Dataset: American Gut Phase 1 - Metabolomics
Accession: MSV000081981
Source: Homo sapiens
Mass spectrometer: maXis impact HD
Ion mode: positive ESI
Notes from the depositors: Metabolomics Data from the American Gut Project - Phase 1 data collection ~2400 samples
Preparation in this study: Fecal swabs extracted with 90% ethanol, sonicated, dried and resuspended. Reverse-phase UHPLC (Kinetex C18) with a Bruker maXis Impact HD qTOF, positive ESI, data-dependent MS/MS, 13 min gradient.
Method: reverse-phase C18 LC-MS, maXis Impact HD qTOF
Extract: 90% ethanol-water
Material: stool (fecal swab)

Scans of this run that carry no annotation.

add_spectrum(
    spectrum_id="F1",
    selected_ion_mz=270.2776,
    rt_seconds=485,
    peaks=[(83.086, 21), (84.080, 11), (85.090, 12), (115.081, 14), (126.126, 13), (219.870, 14), (227.250, 14), (252.265, 31), (253.267, 17), (270.279, 999)]
)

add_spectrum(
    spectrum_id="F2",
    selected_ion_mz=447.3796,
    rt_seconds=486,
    peaks=[(163.113, 55), (165.091, 999), (166.095, 190), (283.263, 120), (284.269, 106), (427.361, 43), (429.080, 53), (431.083, 47), (445.375, 62), (447.375, 49)]
)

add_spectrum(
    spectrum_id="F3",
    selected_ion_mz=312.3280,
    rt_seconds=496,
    peaks=[(102.091, 33), (109.098, 28), (123.117, 37), (151.112, 42), (163.151, 30), (189.162, 37), (261.187, 30), (270.309, 49), (279.226, 35), (312.326, 999)]
)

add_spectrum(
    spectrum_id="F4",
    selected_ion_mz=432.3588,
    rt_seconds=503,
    peaks=[(98.984, 300), (109.101, 72), (151.075, 112), (152.082, 132), (164.085, 379), (189.091, 152), (190.097, 70), (191.106, 999), (192.110, 83), (432.360, 528)]
)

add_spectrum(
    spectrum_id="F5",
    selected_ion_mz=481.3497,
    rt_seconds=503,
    peaks=[(81.072, 43), (83.088, 43), (123.091, 41), (151.140, 41), (154.065, 45), (200.166, 39), (280.106, 43), (387.036, 40), (464.348, 40), (481.354, 999)]
)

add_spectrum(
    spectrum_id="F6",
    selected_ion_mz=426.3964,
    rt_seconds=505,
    peaks=[(81.069, 101), (85.031, 92), (135.078, 115), (135.118, 95), (142.119, 136), (142.158, 999), (143.164, 115), (165.092, 124), (188.168, 378), (424.400, 115)]
)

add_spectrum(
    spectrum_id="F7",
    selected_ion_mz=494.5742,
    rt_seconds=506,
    peaks=[(109.097, 49), (119.092, 40), (136.091, 40), (175.136, 38), (256.232, 40), (263.239, 41), (317.321, 78), (327.315, 37), (433.328, 50), (494.567, 999)]
)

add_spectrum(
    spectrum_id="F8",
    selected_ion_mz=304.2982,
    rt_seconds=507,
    peaks=[(221.227, 34), (285.280, 25), (302.303, 38), (304.300, 999)]
)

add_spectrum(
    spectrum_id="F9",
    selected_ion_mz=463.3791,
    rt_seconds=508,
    peaks=[(123.078, 200), (127.075, 259), (139.078, 332), (329.838, 153), (347.343, 157), (417.370, 182), (427.363, 164), (445.372, 613), (461.350, 150), (463.382, 999)]
)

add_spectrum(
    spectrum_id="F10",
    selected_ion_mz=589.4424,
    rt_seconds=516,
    peaks=[(115.111, 627), (116.115, 110), (117.091, 999), (173.155, 598), (174.157, 104), (175.134, 562), (233.174, 407), (291.217, 137), (310.307, 168), (587.410, 322)]
)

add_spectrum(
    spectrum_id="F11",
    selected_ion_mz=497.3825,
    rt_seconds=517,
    peaks=[(137.131, 21), (163.151, 23), (247.240, 26), (317.327, 46), (321.314, 26), (341.356, 29), (494.566, 287), (495.406, 34), (495.571, 366), (497.380, 999)]
)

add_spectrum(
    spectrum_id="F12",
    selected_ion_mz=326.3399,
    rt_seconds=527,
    peaks=[(85.099, 61), (89.055, 59), (133.085, 68), (156.084, 86), (185.092, 48), (187.156, 75), (221.135, 61), (237.222, 64), (284.106, 64), (326.339, 999)]
)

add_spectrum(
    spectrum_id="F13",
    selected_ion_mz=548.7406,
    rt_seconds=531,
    peaks=[(98.984, 103), (108.089, 123), (115.076, 153), (117.091, 664), (175.132, 999), (176.136, 99), (204.149, 119), (227.201, 107), (291.213, 157), (309.280, 155)]
)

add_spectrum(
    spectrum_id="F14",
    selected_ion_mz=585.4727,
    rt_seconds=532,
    peaks=[(117.084, 70), (170.969, 68), (225.128, 73), (353.250, 74), (369.357, 65), (558.012, 99), (564.526, 83), (582.455, 111), (583.454, 738), (585.478, 999)]
)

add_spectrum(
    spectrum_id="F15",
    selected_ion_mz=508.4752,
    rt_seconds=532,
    peaks=[(177.115, 100), (193.052, 109), (208.205, 999), (226.217, 134), (227.201, 195), (249.185, 109), (311.296, 109), (473.450, 103), (490.461, 675), (491.469, 427)]
)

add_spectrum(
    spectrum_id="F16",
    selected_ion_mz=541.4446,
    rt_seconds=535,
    peaks=[(87.045, 96), (135.119, 63), (141.109, 69), (155.114, 88), (191.148, 67), (388.204, 71), (398.863, 71), (539.432, 999), (539.541, 69), (541.447, 700)]
)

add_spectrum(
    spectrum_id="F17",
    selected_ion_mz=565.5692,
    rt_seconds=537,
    peaks=[(117.092, 259), (146.111, 181), (175.132, 399), (282.279, 889), (299.306, 428), (310.309, 999), (311.312, 289), (327.336, 306), (562.492, 165), (565.563, 654)]
)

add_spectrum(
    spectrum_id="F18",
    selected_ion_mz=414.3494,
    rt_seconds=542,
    peaks=[(85.103, 81), (96.090, 113), (123.081, 71), (145.066, 73), (151.075, 999), (152.079, 129), (191.105, 237), (395.370, 119), (412.357, 154), (414.349, 987)]
)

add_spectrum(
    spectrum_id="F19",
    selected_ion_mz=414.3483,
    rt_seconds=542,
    peaks=[(123.070, 52), (150.066, 74), (151.076, 813), (159.118, 47), (178.095, 59), (187.147, 68), (191.111, 105), (203.146, 59), (412.370, 89), (414.349, 999)]
)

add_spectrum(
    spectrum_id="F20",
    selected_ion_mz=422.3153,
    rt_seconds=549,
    peaks=[(165.091, 66), (189.095, 81), (201.088, 63), (203.111, 56), (227.200, 46), (231.152, 60), (255.238, 60), (272.172, 46), (297.230, 45), (422.318, 999)]
)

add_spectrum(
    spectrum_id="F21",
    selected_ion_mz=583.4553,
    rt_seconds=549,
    peaks=[(117.090, 27), (175.138, 40), (281.255, 23), (283.265, 21), (291.224, 23), (558.021, 38), (563.522, 27), (581.337, 22), (581.438, 748), (583.453, 999)]
)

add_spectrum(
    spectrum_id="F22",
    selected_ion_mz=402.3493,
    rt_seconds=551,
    peaks=[(136.051, 128), (137.060, 256), (138.066, 126), (163.076, 55), (177.089, 339), (178.095, 76), (191.109, 26), (400.317, 41), (400.365, 40), (402.351, 999)]
)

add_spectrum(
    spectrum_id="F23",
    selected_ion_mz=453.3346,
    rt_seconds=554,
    peaks=[(83.084, 102), (117.081, 98), (150.140, 102), (187.036, 948), (188.041, 261), (392.300, 102), (451.221, 115), (451.375, 112), (451.408, 98), (453.332, 999)]
)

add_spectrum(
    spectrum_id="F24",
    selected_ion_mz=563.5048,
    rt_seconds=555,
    peaks=[(97.103, 205), (281.293, 251), (282.278, 999), (283.279, 283), (299.309, 320), (310.308, 974), (543.485, 203), (561.329, 572), (561.486, 848), (563.503, 214)]
)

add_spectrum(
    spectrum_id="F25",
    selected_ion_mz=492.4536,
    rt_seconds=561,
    peaks=[(97.100, 155), (98.987, 141), (101.099, 172), (121.101, 124), (208.202, 999), (209.202, 230), (226.211, 115), (240.235, 155), (253.270, 155), (474.473, 119)]
)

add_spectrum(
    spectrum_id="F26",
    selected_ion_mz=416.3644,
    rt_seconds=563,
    peaks=[(121.067, 48), (122.076, 62), (150.067, 140), (151.075, 999), (152.080, 137), (164.083, 52), (177.087, 54), (191.107, 260), (205.125, 63), (416.366, 917)]
)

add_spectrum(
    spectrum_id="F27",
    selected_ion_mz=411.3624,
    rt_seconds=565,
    peaks=[(81.074, 73), (83.048, 89), (109.064, 173), (111.042, 75), (147.078, 75), (151.075, 408), (161.056, 75), (163.136, 91), (177.090, 142), (411.365, 999)]
)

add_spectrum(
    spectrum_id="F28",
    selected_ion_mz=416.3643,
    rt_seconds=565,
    peaks=[(123.078, 12), (138.071, 12), (150.067, 114), (151.075, 539), (152.079, 90), (177.090, 42), (191.108, 133), (192.110, 14), (205.122, 25), (416.366, 999)]
)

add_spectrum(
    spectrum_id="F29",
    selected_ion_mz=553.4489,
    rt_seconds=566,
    peaks=[(254.245, 219), (254.279, 137), (266.285, 424), (268.265, 485), (282.283, 199), (284.294, 637), (520.507, 341), (538.519, 999), (539.518, 160), (553.446, 405)]
)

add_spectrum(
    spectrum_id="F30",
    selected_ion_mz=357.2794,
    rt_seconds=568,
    peaks=[(115.050, 69), (116.079, 78), (135.113, 69), (157.111, 69), (159.116, 109), (173.128, 88), (213.163, 143), (247.165, 88), (355.265, 236), (357.280, 999)]
)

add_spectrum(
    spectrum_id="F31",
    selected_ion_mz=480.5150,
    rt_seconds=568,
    peaks=[(98.989, 71), (121.102, 54), (173.008, 52), (175.152, 43), (266.210, 38), (267.140, 39), (283.266, 38), (284.299, 48), (436.324, 51), (480.517, 999)]
)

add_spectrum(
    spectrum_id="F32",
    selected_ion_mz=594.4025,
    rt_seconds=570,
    peaks=[(99.083, 61), (159.100, 68), (229.009, 54), (255.230, 59), (310.312, 59), (545.496, 61), (591.375, 61), (592.444, 64), (592.881, 57), (594.403, 999)]
)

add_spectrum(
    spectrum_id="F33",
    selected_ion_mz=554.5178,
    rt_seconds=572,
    peaks=[(252.266, 172), (264.269, 999), (265.274, 245), (282.279, 371), (312.241, 124), (330.267, 247), (518.502, 455), (536.500, 873), (537.508, 190), (538.514, 236)]
)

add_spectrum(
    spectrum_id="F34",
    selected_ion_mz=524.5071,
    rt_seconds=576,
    peaks=[(180.150, 122), (208.206, 979), (209.209, 142), (222.222, 519), (236.238, 136), (238.257, 175), (250.254, 469), (506.489, 999), (507.501, 608), (508.501, 180)]
)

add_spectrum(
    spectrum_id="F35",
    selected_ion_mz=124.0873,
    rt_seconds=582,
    peaks=[(107.059, 21), (124.087, 999)]
)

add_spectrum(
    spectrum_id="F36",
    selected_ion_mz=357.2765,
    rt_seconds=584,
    peaks=[(95.093, 121), (109.099, 131), (147.116, 104), (149.132, 157), (175.160, 108), (221.157, 134), (235.173, 101), (247.168, 186), (256.212, 108), (357.277, 999)]
)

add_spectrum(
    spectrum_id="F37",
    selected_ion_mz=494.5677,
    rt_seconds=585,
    peaks=[(95.084, 20), (98.986, 40), (198.184, 28), (218.121, 28), (237.194, 26), (239.151, 22), (435.358, 40), (462.749, 23), (492.562, 32), (494.569, 999)]
)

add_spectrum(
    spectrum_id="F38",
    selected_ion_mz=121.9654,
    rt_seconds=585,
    peaks=[(80.941, 48), (121.965, 999)]
)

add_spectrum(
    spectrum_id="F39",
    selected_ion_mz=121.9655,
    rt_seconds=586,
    peaks=[(80.937, 69), (121.966, 999)]
)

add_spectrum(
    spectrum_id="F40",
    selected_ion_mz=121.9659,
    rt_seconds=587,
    peaks=[(98.950, 48), (121.966, 999)]
)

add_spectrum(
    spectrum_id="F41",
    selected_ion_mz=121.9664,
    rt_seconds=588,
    peaks=[(121.965, 999), (122.074, 22), (122.097, 56)]
)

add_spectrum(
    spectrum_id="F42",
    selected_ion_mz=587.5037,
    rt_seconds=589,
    peaks=[(147.115, 84), (221.228, 81), (298.320, 89), (361.290, 94), (443.361, 81), (475.361, 89), (521.431, 92), (584.458, 113), (585.567, 81), (587.507, 999)]
)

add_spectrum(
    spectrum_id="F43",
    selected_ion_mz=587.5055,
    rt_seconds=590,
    peaks=[(107.092, 93), (123.082, 93), (137.131, 99), (245.196, 102), (298.308, 111), (566.549, 204), (569.483, 166), (585.471, 250), (585.562, 99), (587.503, 999)]
)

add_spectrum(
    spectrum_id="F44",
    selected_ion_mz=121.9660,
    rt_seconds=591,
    peaks=[(121.935, 56), (121.966, 999), (122.067, 50)]
)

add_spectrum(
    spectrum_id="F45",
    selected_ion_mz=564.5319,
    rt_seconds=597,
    peaks=[(208.207, 224), (264.270, 892), (265.265, 257), (282.280, 150), (283.283, 140), (528.506, 161), (546.522, 999), (547.527, 306), (561.331, 237), (561.387, 142)]
)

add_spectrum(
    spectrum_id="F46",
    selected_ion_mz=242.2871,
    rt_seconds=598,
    peaks=[(85.102, 87), (111.085, 36), (201.098, 68), (242.284, 999)]
)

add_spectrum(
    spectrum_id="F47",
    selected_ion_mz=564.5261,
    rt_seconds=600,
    peaks=[(252.268, 161), (264.269, 922), (265.273, 190), (282.281, 248), (515.318, 129), (546.527, 999), (547.529, 603), (548.535, 124), (561.323, 233), (562.331, 115)]
)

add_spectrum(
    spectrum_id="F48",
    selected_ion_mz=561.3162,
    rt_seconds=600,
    peaks=[(252.272, 48), (264.269, 999), (265.272, 65), (282.281, 105), (528.508, 105), (546.523, 449), (547.533, 51), (559.384, 361), (559.519, 72), (561.322, 364)]
)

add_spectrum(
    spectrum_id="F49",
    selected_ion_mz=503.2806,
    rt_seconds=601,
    peaks=[(399.238, 48), (411.262, 51), (457.278, 125), (457.317, 99), (458.296, 74), (485.427, 48), (501.334, 318), (501.477, 54), (503.284, 999)]
)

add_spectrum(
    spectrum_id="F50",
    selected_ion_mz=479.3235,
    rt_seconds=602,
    peaks=[(98.984, 420), (124.937, 135), (151.072, 70), (213.134, 90), (270.316, 93), (283.213, 96), (311.142, 86), (357.147, 70), (477.456, 77), (479.322, 999)]
)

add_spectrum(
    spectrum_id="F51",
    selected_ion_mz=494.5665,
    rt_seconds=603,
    peaks=[(98.984, 62), (184.114, 31), (205.143, 33), (242.944, 38), (300.219, 24), (362.422, 38), (431.015, 31), (435.356, 25), (491.786, 23), (494.569, 999)]
)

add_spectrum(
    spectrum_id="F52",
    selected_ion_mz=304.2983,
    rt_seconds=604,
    peaks=[(80.050, 81), (161.082, 57), (258.008, 63), (302.308, 54), (304.298, 999)]
)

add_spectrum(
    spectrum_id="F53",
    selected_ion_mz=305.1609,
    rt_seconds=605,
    peaks=[(80.048, 847), (91.051, 406), (206.121, 406), (212.237, 965), (237.017, 322), (243.159, 406), (303.140, 999), (303.175, 373), (303.311, 389)]
)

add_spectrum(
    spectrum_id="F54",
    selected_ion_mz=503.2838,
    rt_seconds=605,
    peaks=[(133.062, 70), (229.142, 68), (309.838, 60), (399.246, 111), (437.186, 46), (457.261, 46), (500.482, 68), (501.325, 184), (501.495, 49), (503.284, 999)]
)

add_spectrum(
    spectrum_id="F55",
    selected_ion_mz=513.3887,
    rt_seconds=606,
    peaks=[(147.038, 654), (157.128, 158), (283.177, 175), (293.118, 152), (311.297, 169), (405.107, 152), (411.310, 187), (510.401, 158), (510.602, 152), (513.394, 999)]
)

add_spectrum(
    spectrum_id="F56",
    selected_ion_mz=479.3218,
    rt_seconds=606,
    peaks=[(98.982, 188), (124.942, 444), (309.058, 171), (435.370, 213), (436.285, 137), (436.358, 213), (477.424, 401), (479.318, 999)]
)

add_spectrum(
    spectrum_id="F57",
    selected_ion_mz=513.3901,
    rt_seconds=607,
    peaks=[(95.083, 47), (107.085, 39), (147.039, 207), (176.064, 39), (184.889, 44), (226.954, 76), (453.287, 44), (510.400, 75), (511.442, 67), (513.391, 999)]
)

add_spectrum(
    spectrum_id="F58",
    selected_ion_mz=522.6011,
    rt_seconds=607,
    peaks=[(182.899, 58), (223.205, 41), (303.962, 44), (366.178, 44), (479.325, 141), (480.332, 88), (512.852, 39), (520.350, 71), (520.583, 46), (522.595, 999)]
)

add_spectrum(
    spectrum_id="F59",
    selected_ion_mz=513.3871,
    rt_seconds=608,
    peaks=[(99.120, 35), (133.025, 42), (147.041, 246), (148.043, 40), (265.241, 43), (293.131, 32), (414.093, 38), (431.178, 51), (511.452, 32), (513.390, 999)]
)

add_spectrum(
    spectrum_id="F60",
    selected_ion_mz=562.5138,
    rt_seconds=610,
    peaks=[(95.086, 271), (104.110, 264), (262.260, 257), (355.303, 243), (457.285, 278), (515.313, 357), (559.378, 999), (560.392, 756), (560.535, 278), (562.515, 614)]
)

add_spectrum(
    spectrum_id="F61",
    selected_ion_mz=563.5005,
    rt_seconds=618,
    peaks=[(83.087, 177), (109.101, 116), (245.226, 141), (263.238, 221), (265.253, 118), (515.311, 147), (548.536, 120), (560.386, 158), (561.323, 999), (561.388, 198)]
)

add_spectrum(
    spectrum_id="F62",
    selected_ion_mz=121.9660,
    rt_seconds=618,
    peaks=[(103.176, 23), (121.966, 999)]
)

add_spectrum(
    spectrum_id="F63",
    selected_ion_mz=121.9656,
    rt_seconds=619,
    peaks=[(83.060, 67), (98.952, 34), (103.129, 30), (103.957, 38), (121.966, 999)]
)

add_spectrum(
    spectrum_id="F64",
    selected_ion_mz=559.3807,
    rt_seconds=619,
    peaks=[(84.091, 80), (123.090, 63), (167.140, 68), (232.128, 85), (444.335, 48), (513.377, 70), (519.266, 75), (557.297, 120), (557.372, 60), (559.380, 999)]
)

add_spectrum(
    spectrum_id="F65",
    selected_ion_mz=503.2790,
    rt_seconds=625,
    peaks=[(179.107, 54), (184.881, 89), (199.140, 46), (294.320, 59), (415.226, 56), (457.276, 112), (463.960, 51), (499.298, 49), (501.354, 271), (503.281, 999)]
)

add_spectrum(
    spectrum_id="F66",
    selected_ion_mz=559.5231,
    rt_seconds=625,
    peaks=[(97.101, 73), (119.085, 78), (133.088, 81), (204.128, 100), (319.265, 81), (322.304, 81), (417.246, 86), (522.256, 75), (557.543, 81), (559.523, 999)]
)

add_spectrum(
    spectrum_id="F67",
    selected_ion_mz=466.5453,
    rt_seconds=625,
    peaks=[(96.078, 513), (226.048, 675), (226.265, 999), (256.294, 675), (297.102, 783), (407.237, 891), (463.278, 432)]
)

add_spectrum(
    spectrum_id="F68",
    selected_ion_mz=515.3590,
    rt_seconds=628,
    peaks=[(193.098, 56), (345.003, 61), (411.273, 51), (428.257, 56), (457.201, 56), (496.835, 51), (513.251, 61), (513.296, 72), (513.407, 93), (515.354, 999)]
)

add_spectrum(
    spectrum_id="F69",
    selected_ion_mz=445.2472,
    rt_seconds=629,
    peaks=[(205.130, 71), (252.248, 59), (279.041, 76), (283.143, 69), (332.108, 95), (399.236, 116), (442.358, 109), (443.301, 234), (443.338, 178), (445.243, 999)]
)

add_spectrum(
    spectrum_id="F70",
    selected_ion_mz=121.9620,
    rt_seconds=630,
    peaks=[(98.952, 28), (100.946, 25), (121.965, 999)]
)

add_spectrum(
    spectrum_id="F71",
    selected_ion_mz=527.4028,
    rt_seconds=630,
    peaks=[(97.103, 101), (133.024, 234), (175.091, 74), (243.133, 80), (439.337, 77), (489.348, 83), (525.295, 98), (525.368, 77), (525.409, 129), (527.405, 999)]
)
